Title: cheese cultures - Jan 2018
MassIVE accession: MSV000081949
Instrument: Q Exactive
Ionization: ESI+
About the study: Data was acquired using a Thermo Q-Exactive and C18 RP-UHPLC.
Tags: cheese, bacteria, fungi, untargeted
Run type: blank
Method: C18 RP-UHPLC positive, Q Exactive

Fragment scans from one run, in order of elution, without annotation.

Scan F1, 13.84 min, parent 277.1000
(90.9766,999),
(277.1021,346),
(236.0908,138),
(259.1143,46),
(218.1285,44),
(217.1076,39),
(124.0867,33),
(136.0872,26),
(59.0606,25),
(122.8396,25),
(50.9431,22)

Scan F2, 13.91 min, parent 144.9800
(121.9660,999),
(62.9294,176),
(144.9820,118),
(103.9555,114),
(120.9648,40)

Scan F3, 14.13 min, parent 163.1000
(100.0243,999),
(163.0976,517),
(118.0348,365),
(82.0138,154),
(123.0402,123),
(113.9636,98),
(140.9724,73),
(141.0507,60),
(140.0297,59),
(121.9573,47),
(131.9743,43),
(139.9815,37),
(72.9374,28),
(122.0712,27)

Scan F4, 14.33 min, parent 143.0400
(79.0180,999),
(88.0231,373),
(70.0128,227),
(56.9652,93),
(120.0235,77),
(84.9597,45),
(60.9580,20),
(102.0338,20)

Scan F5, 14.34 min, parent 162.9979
(140.0297,999),
(100.0243,930),
(139.9821,469),
(118.0348,323),
(121.9576,237),
(82.0140,143),
(116.9660,139),
(80.9451,91),
(140.9725,84),
(123.0402,78),
(138.0338,74),
(84.9597,74),
(141.0506,60),
(122.0188,49)

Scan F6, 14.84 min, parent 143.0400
(120.0236,999),
(84.9598,914),
(97.0076,190),
(102.9702,190),
(79.0180,135),
(88.0232,95),
(120.9807,76),
(102.0130,76),
(78.9971,46),
(143.0395,37),
(72.9373,24),
(56.9652,24),
(70.0129,23)

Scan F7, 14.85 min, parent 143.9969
(84.9598,999),
(122.0192,519),
(120.0236,390),
(102.9702,198),
(97.0076,119),
(120.9808,90),
(121.9662,58),
(79.0180,57),
(102.0131,29),
(78.9972,26),
(56.9652,26),
(88.0231,24),
(125.9862,20)
